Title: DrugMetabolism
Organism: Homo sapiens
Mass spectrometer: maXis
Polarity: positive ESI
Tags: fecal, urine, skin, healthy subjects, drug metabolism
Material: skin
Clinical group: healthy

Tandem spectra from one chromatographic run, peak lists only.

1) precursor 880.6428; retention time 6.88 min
peak_mz, intensity
99.0749, 346
101.0904, 244
108.0811, 341
115.0705, 297
117.0868, 750
137.1033, 350
157.1184, 353
159.1339, 251
166.1246, 301
175.1303, 871
195.1456, 148
204.1506, 543
224.1668, 144
233.1743, 1000
262.1945, 617
291.2144, 676
291.7200, 153
349.2572, 276

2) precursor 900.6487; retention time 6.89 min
peak_mz, intensity
99.0748, 196
117.0895, 174
157.1192, 176
175.1298, 237
186.1249, 226
233.1731, 383
244.1660, 317
291.2143, 167
387.2383, 152
447.2946, 194
505.3463, 167
563.3829, 285
621.4008, 181
679.4611, 276
737.5052, 181
738.5007, 170
853.5930, 235
900.6534, 1000

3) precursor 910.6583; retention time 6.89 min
peak_mz, intensity
99.0772, 263
101.0917, 257
108.0796, 254
115.0720, 263
117.0868, 533
157.1167, 295
166.1252, 539
175.1311, 978
204.1507, 241
233.1732, 1000
262.1960, 317
291.2204, 752
292.2261, 241
300.2201, 364
320.2330, 238
407.3000, 348
483.3546, 241
909.0911, 317

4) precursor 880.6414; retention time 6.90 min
peak_mz, intensity
99.0756, 271
101.0908, 287
108.0808, 213
115.0718, 203
117.0860, 578
137.1042, 342
157.1174, 175
159.1353, 208
166.1241, 277
175.1307, 1000
195.1450, 243
204.1526, 416
233.1727, 709
262.1938, 455
291.2166, 434
320.2368, 281
349.2590, 252
407.2996, 151

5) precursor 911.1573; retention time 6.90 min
peak_mz, intensity
87.0389, 184
117.0855, 542
137.1044, 187
157.1190, 284
175.1313, 1000
176.1318, 175
204.1487, 189
233.1731, 801
262.1976, 374
291.2157, 402
291.7181, 227
349.2578, 430
367.2651, 227
407.3008, 215
474.3639, 210
483.3528, 222
639.4576, 177
909.6010, 307

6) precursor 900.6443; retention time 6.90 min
peak_mz, intensity
117.0847, 280
157.1191, 112
175.1318, 147
186.1173, 116
233.1720, 141
244.1664, 164
302.2098, 172
322.2194, 116
447.2934, 133
505.3525, 162
563.3936, 110
621.4155, 293
679.4617, 189
737.5000, 203
737.5403, 131
795.5336, 160
853.5970, 243
900.6461, 1000

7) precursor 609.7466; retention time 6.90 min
peak_mz, intensity
108.0820, 139
115.0691, 69
117.0849, 184
123.1120, 79
137.1022, 142
157.1183, 65
166.1232, 64
174.0697, 117
175.1310, 341
204.1558, 82
233.1746, 154
234.1081, 71
261.1292, 87
262.1258, 95
262.1909, 65
291.2187, 63
563.3725, 86
609.7474, 1000

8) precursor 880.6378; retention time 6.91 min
peak_mz, intensity
87.0381, 147
99.0751, 270
101.0914, 326
108.0807, 403
115.0723, 189
117.0862, 839
137.1028, 459
157.1198, 222
166.1260, 276
175.1304, 835
204.1531, 345
224.1692, 152
233.1728, 1000
262.1939, 679
291.2172, 585
320.2371, 190
349.2626, 241
425.3127, 159

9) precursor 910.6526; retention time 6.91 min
peak_mz, intensity
99.0745, 253
101.0906, 168
108.0803, 166
115.0665, 196
117.0884, 394
157.1200, 177
159.1350, 347
166.1261, 249
175.1319, 1000
195.1472, 394
233.1714, 594
262.1936, 487
291.2136, 687
329.2408, 174
350.2615, 160
407.2991, 189
416.3121, 245
909.1136, 377

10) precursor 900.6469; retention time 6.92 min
peak_mz, intensity
99.0745, 366
117.0875, 562
157.1199, 205
175.1302, 325
186.1219, 476
215.1490, 350
331.2261, 290
389.2527, 309
447.2934, 612
505.3349, 334
561.3591, 259
563.3738, 379
621.4174, 300
679.4583, 379
737.4952, 420
795.5511, 426
892.1309, 278
900.6455, 1000

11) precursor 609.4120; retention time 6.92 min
peak_mz, intensity
101.0918, 67
108.0811, 99
115.0722, 77
117.0855, 197
137.1009, 131
155.0721, 147
157.1184, 98
174.0705, 99
175.1279, 188
193.7722, 78
213.1192, 91
233.1719, 156
261.1338, 118
291.1678, 74
349.2588, 69
358.1970, 69
389.2480, 93
609.4142, 1000

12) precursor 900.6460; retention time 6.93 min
peak_mz, intensity
99.0746, 187
117.0833, 191
159.1348, 171
175.1284, 171
186.1251, 239
215.1400, 212
235.1593, 230
273.1797, 232
331.2306, 210
425.3137, 175
447.2942, 296
505.3313, 367
563.3773, 362
621.4183, 180
737.4899, 255
737.5409, 187
795.5353, 221
900.6397, 1000

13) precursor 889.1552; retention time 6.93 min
peak_mz, intensity
117.0879, 412
157.1189, 374
175.1315, 393
186.1220, 1000
215.1446, 678
233.1745, 504
244.1640, 743
273.1857, 787
302.2076, 750
331.2246, 352
389.2503, 363
447.2945, 543
505.3384, 451
563.3741, 408
621.4167, 651
679.4601, 457
737.5074, 488
795.5461, 319

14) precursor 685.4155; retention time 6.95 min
peak_mz, intensity
87.0376, 236
108.0819, 393
115.0704, 141
117.0858, 248
137.1042, 199
175.1301, 344
233.1796, 276
401.1361, 233
411.3665, 138
513.2566, 313
569.3198, 512
570.3271, 261
625.3761, 1000
626.3807, 460
627.3895, 337
681.5488, 138
682.5389, 215
683.4255, 132

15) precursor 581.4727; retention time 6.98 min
peak_mz, intensity
151.1271, 51
167.1166, 51
207.0330, 58
208.1443, 43
267.1199, 43
277.2492, 46
280.2642, 44
295.0657, 43
295.1916, 53
397.2313, 49
399.3560, 46
408.4263, 44
411.3704, 46
497.3013, 82
559.0354, 90
579.4849, 51
579.6909, 65
581.4723, 1000

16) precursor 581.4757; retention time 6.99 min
peak_mz, intensity
115.0790, 65
175.1357, 71
189.1169, 49
222.2381, 55
282.2776, 53
293.0648, 98
395.3680, 85
399.3105, 63
411.3607, 150
435.7901, 55
479.9779, 47
563.0133, 49
578.6489, 73
579.2620, 53
579.4893, 67
579.5327, 51
579.6619, 85
581.4767, 1000

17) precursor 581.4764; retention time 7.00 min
peak_mz, intensity
151.1449, 62
183.0348, 66
189.1151, 50
289.2219, 60
315.0165, 48
320.1467, 70
337.1045, 81
397.3470, 50
411.3634, 143
412.3951, 66
413.3864, 70
419.3230, 52
519.0497, 58
544.5233, 50
549.4747, 54
558.0215, 58
579.6586, 52
581.4727, 1000

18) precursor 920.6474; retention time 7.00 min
peak_mz, intensity
99.0727, 156
117.0855, 253
157.1006, 185
175.1309, 538
186.1171, 161
244.1642, 204
273.1830, 336
302.2072, 285
389.2445, 178
389.2768, 236
563.3815, 204
619.4036, 214
622.4116, 163
795.5500, 297
916.6151, 277
917.1227, 1000
917.6310, 564
918.1176, 197

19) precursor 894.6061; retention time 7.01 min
peak_mz, intensity
81.0257, 275
101.0586, 292
117.0876, 500
157.1194, 373
175.1317, 356
186.1225, 416
233.1718, 292
244.1629, 238
322.2263, 269
447.2930, 255
505.3351, 329
563.3727, 332
621.4277, 235
737.4977, 322
795.5416, 235
853.5766, 232
892.1332, 262
894.6098, 1000

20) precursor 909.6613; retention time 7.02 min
peak_mz, intensity
99.0750, 372
101.0541, 236
101.0911, 233
115.0699, 510
117.0854, 597
157.1191, 378
175.1321, 493
200.1225, 184
204.1528, 219
233.1723, 1000
258.1604, 420
262.1936, 646
265.1711, 233
291.2193, 406
349.2567, 281
407.8102, 240
436.3267, 191
907.6560, 271

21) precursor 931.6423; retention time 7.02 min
peak_mz, intensity
101.0542, 79
117.0885, 63
157.0888, 42
157.1147, 83
175.1302, 66
337.1013, 42
383.2575, 42
448.2914, 51
485.3015, 43
563.3694, 42
621.4254, 53
662.4740, 42
708.5095, 42
928.1550, 62
928.6641, 92
929.1583, 126
929.6723, 185
931.6389, 1000

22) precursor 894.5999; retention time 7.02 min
peak_mz, intensity
117.0863, 316
159.1364, 213
175.1310, 252
195.1413, 259
215.1424, 326
233.1727, 287
244.1628, 223
273.1871, 429
302.2052, 511
331.2304, 262
447.2911, 181
505.3283, 192
621.4216, 184
679.4728, 248
737.5028, 188
853.5851, 174
892.6484, 273
894.6072, 1000

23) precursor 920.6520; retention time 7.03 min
peak_mz, intensity
101.0912, 207
117.0850, 411
157.1201, 258
175.1314, 301
186.1222, 300
215.1406, 360
233.1729, 347
244.1646, 501
291.2126, 205
331.2292, 200
389.2689, 246
447.3110, 221
621.4181, 212
679.4620, 204
737.4946, 217
916.6226, 448
917.1245, 1000
917.6193, 406

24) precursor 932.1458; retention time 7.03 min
peak_mz, intensity
81.0246, 35
86.0479, 34
99.0751, 46
101.0537, 31
215.1472, 44
235.1579, 45
264.1773, 50
270.1411, 34
331.2124, 31
331.7523, 38
374.2497, 49
679.4680, 45
845.3973, 36
929.1729, 158
929.6690, 173
930.1645, 120
930.6431, 221
932.1419, 1000

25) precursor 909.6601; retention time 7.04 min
peak_mz, intensity
87.0380, 207
99.0749, 316
101.0908, 547
108.0808, 213
115.0715, 294
117.0863, 804
137.1047, 240
157.1176, 213
166.1257, 257
175.1311, 1000
204.1511, 422
233.1727, 917
262.1946, 501
291.2162, 903
320.2357, 385
349.2599, 433
378.7769, 240
407.3093, 218

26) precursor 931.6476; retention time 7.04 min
peak_mz, intensity
99.0745, 35
101.0506, 33
115.0727, 49
175.1299, 27
244.1659, 38
273.1846, 39
418.2999, 27
447.3008, 33
621.4221, 29
679.4589, 48
737.4907, 48
766.5521, 30
911.6196, 35
928.6297, 35
929.1601, 190
929.6578, 122
929.7758, 32
931.6444, 1000

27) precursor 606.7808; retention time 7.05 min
peak_mz, intensity
87.0375, 312
99.0750, 182
101.0920, 149
108.0800, 416
117.0852, 1000
137.1033, 416
157.1188, 244
166.1268, 162
175.1283, 626
204.1559, 260
227.1961, 143
233.1752, 403
261.1859, 127
289.2109, 130
365.1408, 182
367.2788, 188
425.3137, 234
437.4400, 127

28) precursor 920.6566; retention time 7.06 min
peak_mz, intensity
117.0876, 549
157.1177, 400
175.1308, 448
186.1189, 713
233.1721, 379
244.1662, 438
273.1844, 571
302.2074, 352
331.2252, 705
389.2624, 407
505.3494, 368
563.3772, 298
621.4135, 363
679.4631, 361
795.5453, 322
916.6194, 582
917.1230, 1000
917.6242, 527

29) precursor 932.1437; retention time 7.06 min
peak_mz, intensity
99.0720, 33
117.0865, 31
157.0971, 19
157.1174, 22
175.1320, 23
186.1252, 19
215.1436, 20
563.3759, 29
621.4134, 24
679.4634, 16
737.4957, 46
911.6158, 18
928.6601, 18
929.1627, 114
929.6683, 91
930.1611, 49
930.6356, 127
932.1443, 1000

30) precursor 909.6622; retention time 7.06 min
peak_mz, intensity
87.0382, 144
99.0742, 364
101.0882, 152
108.0808, 258
115.0719, 338
117.0859, 748
137.1033, 478
157.1186, 296
166.1246, 304
175.1303, 814
233.1738, 1000
262.1954, 382
291.2188, 494
320.7438, 162
349.2652, 174
378.2777, 150
407.2988, 136
425.3166, 138
